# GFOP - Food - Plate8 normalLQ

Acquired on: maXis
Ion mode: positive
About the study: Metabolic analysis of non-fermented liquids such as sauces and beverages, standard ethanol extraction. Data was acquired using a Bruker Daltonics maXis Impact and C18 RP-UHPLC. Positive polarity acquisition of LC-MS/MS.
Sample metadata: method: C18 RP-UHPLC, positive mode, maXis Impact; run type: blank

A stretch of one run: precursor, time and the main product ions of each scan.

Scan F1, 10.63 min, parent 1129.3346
strong (>30%): 307.263 1129.334
medium (5-30%): 133.087 177.113 239.148 245.228 263.236 308.268 309.277
weak (<5%): 195.125 281.250 328.228 1073.069 1127.805

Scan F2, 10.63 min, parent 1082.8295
strong (>30%): 307.262
medium (5-30%): 133.086 177.113 195.123 245.226 263.239 308.267 309.277 964.631
weak (<5%): 89.059 283.176 963.614

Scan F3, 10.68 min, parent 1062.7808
strong (>30%): 307.262
medium (5-30%): 133.084 245.226 263.238 308.266 309.277 1062.787
weak (<5%): 89.061 177.111

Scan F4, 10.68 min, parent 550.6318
strong (>30%): 550.628
medium (5-30%): 165.090 494.006 548.051

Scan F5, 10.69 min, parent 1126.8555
strong (>30%): 307.263
medium (5-30%): 133.086 177.112 195.120 245.225 263.237 281.246 308.266 309.275
weak (<5%): 89.059 151.100

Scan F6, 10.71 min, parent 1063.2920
strong (>30%): 307.264
medium (5-30%): 133.087 245.228 263.237 308.266 309.276 1063.293
weak (<5%): 177.112

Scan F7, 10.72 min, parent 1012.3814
strong (>30%): 307.263
medium (5-30%): 89.059 133.085 177.113 195.124 239.150 245.227 263.238 308.267 309.275

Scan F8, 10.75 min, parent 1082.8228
strong (>30%): 307.264
medium (5-30%): 89.061 133.086 177.112 239.152 245.225 263.237 308.266 309.276 963.621
weak (<5%): 161.132 195.121 351.293 1029.040

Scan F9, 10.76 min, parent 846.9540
strong (>30%): 307.262
medium (5-30%): 133.087 165.093 245.228 263.236 308.265 309.264 833.468 843.554
weak (<5%): 89.059 743.492 844.063 844.558

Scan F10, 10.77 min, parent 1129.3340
strong (>30%): 307.263 1129.333
medium (5-30%): 133.087 195.121 245.227 263.235 308.268 309.277
weak (<5%): 89.059 177.113 239.147 1073.410 1127.827

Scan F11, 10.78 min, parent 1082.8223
strong (>30%): 307.264
medium (5-30%): 133.086 177.114 195.122 239.152 245.225 263.237 308.266 309.279
weak (<5%): 89.062 281.246 283.175 963.622 1029.039 1079.077

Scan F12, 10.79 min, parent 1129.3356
strong (>30%): 307.263 1129.335
medium (5-30%): 133.086 195.122 245.225 263.236 281.245 308.267 309.269
weak (<5%): 177.112 239.149 283.175 1007.645

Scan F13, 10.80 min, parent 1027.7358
strong (>30%): 307.263
medium (5-30%): 133.085 177.113 195.122 239.150 245.225 263.237 283.179 308.267 309.277 1025.744
weak (<5%): 89.061

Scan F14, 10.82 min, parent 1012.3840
strong (>30%): 307.264
medium (5-30%): 133.086 177.111 239.149 263.238 283.174 308.266 309.275
weak (<5%): 245.226

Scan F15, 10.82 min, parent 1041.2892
strong (>30%): 307.263
medium (5-30%): 89.061 133.086 177.112 195.123 239.150 245.230 263.236 308.267 309.276 1041.276
weak (<5%): 1039.755

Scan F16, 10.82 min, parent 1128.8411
strong (>30%): 307.263 1128.831
medium (5-30%): 133.087 177.111 239.149 245.224 263.238 308.266 309.275
weak (<5%): 89.060 195.123 875.572

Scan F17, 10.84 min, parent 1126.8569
strong (>30%): 307.264
medium (5-30%): 89.061 133.085 239.149 245.227 263.237 281.246 308.267 309.273

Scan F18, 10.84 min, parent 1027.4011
strong (>30%): 307.263
medium (5-30%): 89.061 133.087 177.114 195.124 245.227 263.236 308.266 309.275
weak (<5%): 239.147 283.175

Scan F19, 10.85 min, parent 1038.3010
strong (>30%): 307.263
medium (5-30%): 89.061 133.086 195.123 239.152 245.227 263.236 308.267 309.276 1034.718 1035.048
weak (<5%): 177.113 1035.383 1035.716

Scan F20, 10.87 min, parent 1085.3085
strong (>30%): 307.263 1085.305
medium (5-30%): 133.086 177.112 239.147 245.227 263.237 308.266 309.276 963.627 964.618
weak (<5%): 89.061 195.123

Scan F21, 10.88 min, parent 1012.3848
strong (>30%): 307.264
medium (5-30%): 133.086 177.113 195.123 239.148 245.226 263.237 308.266 309.279
weak (<5%): 283.176 327.200

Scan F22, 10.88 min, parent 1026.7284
strong (>30%): 307.263
medium (5-30%): 133.086 177.113 195.124 239.149 245.224 263.238 308.268 309.277 1026.744
weak (<5%): 89.061

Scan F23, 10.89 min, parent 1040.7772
strong (>30%): 307.263
medium (5-30%): 133.086 177.112 195.122 239.150 245.225 263.236 308.268 309.278 1040.776

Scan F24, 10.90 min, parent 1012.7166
strong (>30%): 307.263
medium (5-30%): 133.086 177.112 195.124 245.228 263.237 283.175 308.267 309.277
weak (<5%): 239.149

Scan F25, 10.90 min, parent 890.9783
strong (>30%): 307.263
medium (5-30%): 133.084 177.111 245.223 263.236 308.266 309.276
weak (<5%): 95.088 165.089 195.123

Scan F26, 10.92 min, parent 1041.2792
strong (>30%): 307.263
medium (5-30%): 89.060 133.085 195.124 239.151 245.227 263.237 308.268 309.274 1041.279
weak (<5%): 177.112 264.243

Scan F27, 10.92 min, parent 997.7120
strong (>30%): 307.263
medium (5-30%): 133.086 177.113 239.150 245.226 263.237 283.176 308.267 309.277 995.223
weak (<5%): 89.060 995.716

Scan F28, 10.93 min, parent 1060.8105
strong (>30%): 307.263
medium (5-30%): 89.061 133.086 245.225 263.236 308.266 309.277 1058.062 1058.395 1058.730 1059.066
weak (<5%): 177.111 919.592

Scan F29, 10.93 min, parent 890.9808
strong (>30%): 307.262
medium (5-30%): 133.085 195.124 245.228 263.238 308.265
weak (<5%): 89.060 177.112 309.273 887.624

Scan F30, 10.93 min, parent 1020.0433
strong (>30%): 307.263
medium (5-30%): 89.061 133.086 177.112 195.124 239.149 245.222 263.237 308.267 309.280 1017.245 1020.038
weak (<5%): 163.148 283.174

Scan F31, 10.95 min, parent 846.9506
strong (>30%): 307.262
medium (5-30%): 89.060 133.085 245.224 263.239 308.267 833.463
weak (<5%): 165.089 309.278

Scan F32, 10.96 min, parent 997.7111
strong (>30%): 307.262
medium (5-30%): 89.060 133.086 177.113 245.225 263.236 283.174 308.266 309.276 994.728
weak (<5%): 239.148 264.239

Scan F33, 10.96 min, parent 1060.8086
strong (>30%): 307.262
medium (5-30%): 133.086 177.113 245.225 263.237 308.266 309.274 1058.059 1058.401 1058.729 1059.065
weak (<5%): 264.241 283.178 1057.723

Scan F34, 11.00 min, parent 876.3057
strong (>30%): 307.263
medium (5-30%): 133.087 165.091 177.114 245.224 263.237 308.267 309.276 451.356 603.368 787.520 788.019 788.514
weak (<5%): 89.061 195.125 872.615

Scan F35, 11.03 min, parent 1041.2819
strong (>30%): 307.263
medium (5-30%): 133.086 177.112 195.124 245.225 263.237 264.243 308.266 309.275 1041.277
weak (<5%): 89.061 239.150 283.173 1038.765

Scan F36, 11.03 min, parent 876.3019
strong (>30%): 307.263
medium (5-30%): 133.087 165.091 195.122 245.228 263.235 308.268 451.356 787.517 788.017
weak (<5%): 177.111 309.278 516.282 603.375 603.875 788.524 789.447

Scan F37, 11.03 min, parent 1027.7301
strong (>30%): 307.263
medium (5-30%): 89.061 133.086 177.112 195.122 239.146 245.226 263.237 264.240 283.175 308.266 309.275 1025.744

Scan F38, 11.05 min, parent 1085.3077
strong (>30%): 307.264 1085.306
medium (5-30%): 89.060 133.086 177.113 195.123 239.147 245.224 263.235 308.267 309.273 963.620

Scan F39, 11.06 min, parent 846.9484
strong (>30%): 307.263
medium (5-30%): 133.085 166.090 263.237 308.267 309.273 581.359 833.473
weak (<5%): 144.075 245.224 603.374 657.377 843.568

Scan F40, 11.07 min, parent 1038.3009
strong (>30%): 307.263
medium (5-30%): 133.086 177.112 195.124 239.148 245.227 263.237 283.173 308.266 309.278 1034.715 1035.044 1035.378 1035.717
weak (<5%): 89.060

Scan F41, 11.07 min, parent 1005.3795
strong (>30%): 307.263
medium (5-30%): 89.060 133.086 177.112 195.125 245.225 263.237 283.175 308.265 309.277 1003.737
weak (<5%): 147.118 239.150 264.241 281.248

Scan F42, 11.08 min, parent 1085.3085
strong (>30%): 307.263 1085.306
medium (5-30%): 89.060 133.086 177.110 195.124 245.226 263.236 308.266 309.276 963.626
weak (<5%): 109.100 239.147 1082.798

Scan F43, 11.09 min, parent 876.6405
strong (>30%): 307.263
medium (5-30%): 133.085 165.092 195.124 245.224 263.238 308.266 309.274 451.354 787.521 788.024
weak (<5%): 177.112 603.372 873.290

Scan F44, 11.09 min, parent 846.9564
strong (>30%): 307.263
medium (5-30%): 133.086 177.113 245.227 263.239 308.268 309.276 833.470
weak (<5%): 97.101 109.100 657.365 834.478

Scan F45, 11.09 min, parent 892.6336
strong (>30%): 307.263 892.627
medium (5-30%): 133.087 177.111 195.122 245.228 263.238 308.266 309.277 810.037
weak (<5%): 538.292

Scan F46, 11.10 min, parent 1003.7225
strong (>30%): 307.263
medium (5-30%): 89.060 133.086 177.113 239.149 245.224 263.238 283.175 308.265 309.276 999.691 1000.033 1000.365 1000.709 1001.034 1003.729
weak (<5%): 195.122 327.202

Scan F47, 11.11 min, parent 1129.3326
strong (>30%): 307.264 1129.330
medium (5-30%): 89.061 133.087 239.149 245.225 263.236 264.241 308.265 309.277 1007.646 1127.817

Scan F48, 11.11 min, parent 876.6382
strong (>30%): 307.263
medium (5-30%): 133.086 144.078 165.091 195.125 245.225 263.237 308.266 451.355 603.369 787.512 788.026
weak (<5%): 177.114 309.274 429.375 516.283 603.866 788.517 833.482 872.951

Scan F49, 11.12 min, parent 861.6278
strong (>30%): 165.091 307.263
medium (5-30%): 133.087 166.093 245.227 263.236 308.266 441.372 442.373 443.385 765.500 766.007 857.730 858.767 859.778
weak (<5%): 109.102 494.267 581.364 625.396

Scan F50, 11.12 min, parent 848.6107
strong (>30%): 307.263 848.603
medium (5-30%): 133.087 245.226 263.234 308.267 309.273 613.341 833.465
weak (<5%): 123.116 166.090 581.360 701.389

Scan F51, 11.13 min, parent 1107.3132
strong (>30%): 307.263 1107.316
medium (5-30%): 133.085 177.115 245.226 263.237 308.266 309.279 1104.797
weak (<5%): 264.246 1105.298 1105.796
